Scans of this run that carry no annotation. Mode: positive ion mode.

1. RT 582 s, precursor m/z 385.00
385.0000 100

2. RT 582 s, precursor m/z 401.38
401.3800 100
383.3300 2

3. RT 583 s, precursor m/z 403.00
403.0000 100
385.0000 1

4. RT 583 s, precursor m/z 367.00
367.0000 100

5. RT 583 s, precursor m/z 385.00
385.0000 100

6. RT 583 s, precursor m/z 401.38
401.3800 100
383.3300 2

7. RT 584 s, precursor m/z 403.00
403.0000 100
385.0000 1

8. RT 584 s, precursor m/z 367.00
367.0000 100

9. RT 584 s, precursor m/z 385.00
385.0000 100

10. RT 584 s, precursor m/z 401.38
401.3800 100
383.3300 2
177.1900 1

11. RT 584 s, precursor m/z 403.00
403.0000 100
385.0000 1

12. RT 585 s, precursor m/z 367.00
367.0000 100

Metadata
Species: Mus musculus
Mass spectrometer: Thermo TSQ Quantiva
Genotype: wild type (TCF7L2 LoxP/LoxP control)
Material: Liver
Treatment: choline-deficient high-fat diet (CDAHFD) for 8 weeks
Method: C4 analysis, targeted LC-MS
Data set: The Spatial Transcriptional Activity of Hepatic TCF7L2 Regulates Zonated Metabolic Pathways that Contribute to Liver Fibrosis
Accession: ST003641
